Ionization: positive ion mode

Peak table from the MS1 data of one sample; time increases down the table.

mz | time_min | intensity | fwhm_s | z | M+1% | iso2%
741.667 | 16.97 | 1.6e1 | 6 | - | - | -
617.558 | 16.98 | 6.5e1 | 5 | - | - | -
553.534 | 16.98 | 5.1e1 | 5 | - | - | -
634.869 | 16.98 | 3.8e1 | 3 | - | - | -
470.461 | 16.98 | 1.8e1 | 9 | - | - | -
569.460 | 16.98 | 1.6e1 | 4 | - | - | -
649.626 | 16.99 | 6.6e1 | 4 | - | - | -
600.535 | 16.99 | 4.5e1 | 5 | - | - | -
746.721 | 16.99 | 2.4e1 | 5 | - | - | -
441.312 | 16.99 | 2.4e1 | 7 | - | - | -
243.945 | 16.99 | 1.9e1 | 5 | - | - | -
415.272 | 16.99 | 1.8e1 | 8 | - | - | -
546.492 | 17.00 | 4.6e1 | 4 | - | - | -
700.652 | 17.00 | 4.4e1 | 10 | - | - | -
762.744 | 17.00 | 2.1e1 | 4 | - | - | -
877.829 | 17.00 | 1.5e1 | 4 | - | - | -
514.514 | 17.01 | 2.8e1 | 7 | - | - | -
498.894 | 17.02 | 5.4e1 | 3 | - | - | -
504.442 | 17.02 | 2.4e1 | 7 | - | - | -
566.878 | 17.03 | 5.1e1 | 11 | - | - | -
697.648 | 17.03 | 4.6e1 | 4 | - | - | -
619.427 | 17.03 | 2.6e1 | 4 | - | - | -
284.174 | 17.03 | 2.6e1 | 3 | - | - | -
695.707 | 17.03 | 2.2e1 | 5 | - | - | -
555.426 | 17.03 | 1.4e1 | 6 | - | - | -
628.571 | 17.04 | 5.8e1 | 7 | - | - | -
689.656 | 17.04 | 4.0e1 | 8 | - | - | -
492.444 | 17.04 | 2.5e1 | 8 | - | - | -
600.545 | 17.05 | 6.2e1 | 3 | - | - | -
553.542 | 17.05 | 6.0e1 | 5 | - | - | -
619.585 | 17.05 | 5.9e1 | 12 | - | - | -
614.555 | 17.05 | 5.1e1 | 5 | - | - | -
584.602 | 17.05 | 4.1e1 | 5 | - | - | -
641.554 | 17.05 | 3.8e1 | 2 | - | - | -
129.988 | 17.05 | 3.0e1 | 8 | - | - | -
480.440 | 17.05 | 2.4e1 | 5 | - | - | -
589.528 | 17.06 | 5.9e1 | 4 | - | - | -
542.554 | 17.06 | 4.1e1 | 5 | - | - | -
555.554 | 17.06 | 4.0e1 | 10 | - | - | -
146.981 | 17.06 | 3.8e1 | 11 | - | - | -
730.702 | 17.06 | 3.6e1 | 8 | - | - | -
313.233 | 17.06 | 2.1e1 | 7 | - | - | -
359.243 | 17.06 | 1.4e1 | 6 | - | - | -
700.652 | 17.06 | 6.2e1 | 12 | - | - | -
535.490 | 17.06 | 5.2e1 | 4 | - | - | -
494.456 | 17.06 | 4.4e1 | 4 | - | - | -
728.690 | 17.06 | 4.2e1 | 11 | - | - | -
532.468 | 17.06 | 4.1e1 | 10 | - | - | -
411.337 | 17.06 | 2.9e1 | 6 | - | - | -
880.749 | 17.06 | 2.1e1 | 4 | - | - | -
476.418 | 17.06 | 1.8e1 | 5 | - | - | -
265.956 | 17.07 | 6.5e1 | 5 | - | - | -
629.566 | 17.07 | 5.0e1 | 3 | - | - | -
748.730 | 17.07 | 4.4e1 | 4 | 1 | 50 | -
669.589 | 17.07 | 4.3e1 | 8 | - | - | -
695.602 | 17.07 | 3.6e1 | 4 | - | - | -
518.453 | 17.07 | 3.3e1 | 5 | - | - | -
521.463 | 17.07 | 3.2e1 | 9 | - | - | -
401.927 | 17.07 | 2.8e1 | 9 | - | - | -
741.870 | 17.07 | 2.7e1 | 10 | - | - | -
103.959 | 17.07 | 2.3e1 | 5 | - | - | -
597.596 | 17.08 | 5.3e1 | 6 | - | - | -
634.865 | 17.08 | 5.1e1 | 10 | - | - | -
770.830 | 17.08 | 3.7e1 | 5 | - | - | -
639.657 | 17.08 | 3.5e1 | 4 | - | - | -
443.319 | 17.08 | 2.9e1 | 7 | - | - | -
767.720 | 17.08 | 2.8e1 | 5 | - | - | -
977.753 | 17.08 | 1.8e1 | 6 | - | - | -
671.606 | 17.09 | 6.0e1 | 9 | - | - | -
708.711 | 17.09 | 5.8e1 | 5 | - | - | -
714.678 | 17.09 | 5.0e1 | 7 | - | - | -
701.640 | 17.09 | 4.5e1 | 7 | - | - | -
696.639 | 17.09 | 4.5e1 | 4 | - | - | -
545.463 | 17.09 | 3.9e1 | 6 | - | - | -
469.913 | 17.09 | 3.5e1 | 7 | - | - | -
598.628 | 17.09 | 3.5e1 | 3 | - | - | -
528.540 | 17.09 | 2.8e1 | 5 | - | - | -
870.758 | 17.09 | 2.8e1 | 10 | - | - | -
534.485 | 17.10 | 6.6e1 | 4 | - | - | -
698.642 | 17.10 | 5.9e1 | 10 | - | - | -
508.476 | 17.10 | 5.1e1 | 7 | - | - | -
549.504 | 17.10 | 5.1e1 | 6 | - | - | -
657.580 | 17.10 | 5.0e1 | 3 | - | - | -
520.472 | 17.10 | 4.7e1 | 10 | - | - | -
146.977 | 17.10 | 4.4e1 | 5 | - | - | -
613.526 | 17.10 | 4.3e1 | 4 | - | - | -
729.656 | 17.10 | 3.6e1 | 7 | - | - | -
495.458 | 17.10 | 2.4e1 | 6 | - | - | -
464.414 | 17.10 | 1.8e1 | 5 | - | - | -
583.880 | 17.10 | 1.4e1 | 6 | - | - | -
572.507 | 17.11 | 4.9e1 | 8 | - | - | -
504.447 | 17.11 | 2.9e1 | 7 | - | - | -
537.899 | 17.11 | 2.6e1 | 9 | - | - | -
391.273 | 17.11 | 1.9e1 | 5 | - | - | -
107.966 | 17.11 | 1.7e1 | 11 | - | - | -
645.585 | 17.12 | 6.4e1 | 7 | - | - | -
587.523 | 17.12 | 5.8e1 | 18 | - | - | -
157.082 | 17.12 | 5.0e1 | 4 | - | - | -
726.677 | 17.12 | 3.5e1 | 12 | - | - | -
515.894 | 17.12 | 2.3e1 | 6 | - | - | -
879.718 | 17.12 | 2.1e1 | 6 | - | - | -
614.547 | 17.12 | 6.5e1 | 5 | - | - | -
677.650 | 17.12 | 6.2e1 | 4 | - | - | -
510.489 | 17.12 | 6.1e1 | 4 | - | - | -
484.482 | 17.12 | 3.3e1 | 6 | - | - | -
449.361 | 17.12 | 1.8e1 | 5 | - | - | -
539.524 | 17.13 | 6.4e1 | 14 | - | - | -
589.535 | 17.13 | 6.0e1 | 5 | - | - | -
684.623 | 17.13 | 5.9e1 | 26 | - | - | -
498.490 | 17.13 | 5.1e1 | 18 | - | - | -
687.638 | 17.13 | 5.1e1 | 10 | - | - | -
685.622 | 17.13 | 4.4e1 | 12 | - | - | -
525.505 | 17.13 | 4.1e1 | 4 | - | - | -
447.905 | 17.13 | 2.2e1 | 3 | - | - | -
541.424 | 17.13 | 2.0e1 | 5 | - | - | -
170.092 | 17.13 | 1.2e1 | 3 | - | - | -
563.523 | 17.14 | 6.4e1 | 7 | - | - | -
532.475 | 17.14 | 5.0e1 | 4 | - | - | -
655.569 | 17.14 | 5.0e1 | 4 | - | - | -
480.447 | 17.14 | 3.2e1 | 6 | - | - | -
727.639 | 17.14 | 2.9e1 | 5 | - | - | -
517.433 | 17.14 | 2.4e1 | 9 | - | - | -
326.875 | 17.14 | 2.4e1 | 7 | - | - | -
502.431 | 17.14 | 2.2e1 | 4 | - | - | -
496.476 | 17.15 | 5.7e1 | 10 | - | - | -
712.657 | 17.15 | 4.5e1 | 11 | - | - | -
838.807 | 17.15 | 3.7e1 | 11 | - | - | -
782.723 | 17.15 | 2.0e1 | 4 | - | - | -
313.224 | 17.15 | 1.8e1 | 4 | - | - | -
182.192 | 17.15 | 1.1e1 | 4 | - | - | -
657.590 | 17.16 | 6.3e1 | 7 | - | - | -
601.530 | 17.16 | 5.9e1 | 16 | - | - | -
643.586 | 17.16 | 5.7e1 | 6 | - | - | -
673.625 | 17.16 | 5.5e1 | 4 | - | - | -
627.546 | 17.16 | 4.7e1 | 7 | - | - | -
710.669 | 17.16 | 4.6e1 | 5 | - | - | -
523.494 | 17.16 | 4.2e1 | 13 | - | - | -
487.353 | 17.16 | 3.9e1 | 4 | - | - | -
724.648 | 17.16 | 3.5e1 | 7 | - | - | -
544.487 | 17.16 | 3.5e1 | 5 | - | - | -
569.570 | 17.17 | 5.3e1 | 4 | - | - | -
511.492 | 17.17 | 3.5e1 | 16 | - | - | -
497.470 | 17.17 | 2.3e1 | 6 | - | - | -
902.699 | 17.17 | 1.6e1 | 7 | - | - | -
553.541 | 17.17 | 6.4e1 | 5 | - | - | -
714.668 | 17.17 | 5.4e1 | 15 | - | - | -
655.587 | 17.17 | 5.3e1 | 3 | - | - | -
561.504 | 17.17 | 5.2e1 | 7 | - | - | -
770.831 | 17.17 | 4.7e1 | 6 | - | - | -
393.296 | 17.17 | 4.3e1 | 9 | - | - | -
711.637 | 17.17 | 3.5e1 | 8 | - | - | -
484.473 | 17.17 | 3.4e1 | 6 | - | - | -
355.278 | 17.17 | 3.1e1 | 17 | - | - | -
186.145 | 17.17 | 2.2e1 | 6 | - | - | -
671.599 | 17.18 | 4.8e1 | 6 | - | - | -
744.725 | 17.18 | 3.8e1 | 9 | - | - | -
906.791 | 17.18 | 3.6e1 | 8 | - | - | -
773.764 | 17.18 | 3.3e1 | 9 | - | - | -
639.541 | 17.18 | 3.3e1 | 4 | - | - | -
527.517 | 17.18 | 2.7e1 | 8 | - | - | -
741.825 | 17.18 | 2.6e1 | 4 | - | - | -
341.263 | 17.18 | 1.9e1 | 4 | - | - | -
143.066 | 17.18 | 1.8e1 | 7 | - | - | -
503.420 | 17.18 | 1.6e1 | 5 | - | - | -
512.509 | 17.19 | 5.8e1 | 20 | - | - | -
691.661 | 17.19 | 5.2e1 | 5 | - | - | -
558.490 | 17.19 | 5.0e1 | 6 | - | - | -
509.479 | 17.19 | 2.9e1 | 11 | - | - | -
605.877 | 17.19 | 2.8e1 | 3 | - | - | -
517.446 | 17.19 | 2.6e1 | 8 | - | - | -
504.452 | 17.19 | 2.2e1 | 4 | - | - | -
499.497 | 17.19 | 1.8e1 | 6 | - | - | -
510.497 | 17.20 | 5.7e1 | 7 | - | - | -
699.639 | 17.20 | 4.9e1 | 14 | - | - | -
494.469 | 17.20 | 4.1e1 | 5 | - | - | -
583.867 | 17.20 | 2.4e1 | 4 | - | - | -
570.584 | 17.21 | 4.1e1 | 4 | - | - | -
639.660 | 17.21 | 4.0e1 | 5 | - | - | -
521.474 | 17.21 | 3.6e1 | 17 | - | - | -
468.454 | 17.21 | 3.2e1 | 3 | - | - | -
492.456 | 17.21 | 2.9e1 | 4 | - | - | -
529.414 | 17.21 | 2.2e1 | 8 | - | - | -
136.022 | 17.21 | 1.2e1 | 6 | - | - | -
706.688 | 17.22 | 6.2e1 | 7 | - | - | -
611.601 | 17.22 | 5.7e1 | 7 | - | - | -
525.507 | 17.22 | 5.3e1 | 10 | - | - | -
718.689 | 17.22 | 5.2e1 | 3 | - | - | -
533.472 | 17.22 | 4.5e1 | 6 | - | - | -
406.326 | 17.22 | 4.4e1 | 9 | - | - | -
669.582 | 17.22 | 4.3e1 | 4 | - | - | -
685.638 | 17.22 | 3.1e1 | 4 | - | - | -
585.490 | 17.22 | 3.1e1 | 6 | - | - | -
589.525 | 17.23 | 6.3e1 | 7 | - | - | -
696.653 | 17.23 | 5.6e1 | 7 | - | - | -
634.857 | 17.23 | 5.6e1 | 7 | - | - | -
530.833 | 17.23 | 2.8e1 | 11 | - | - | -
530.455 | 17.23 | 2.7e1 | 5 | - | - | -
447.894 | 17.23 | 2.6e1 | 9 | - | - | -
818.778 | 17.23 | 2.2e1 | 6 | - | - | -
754.703 | 17.23 | 2.2e1 | 5 | - | - | -
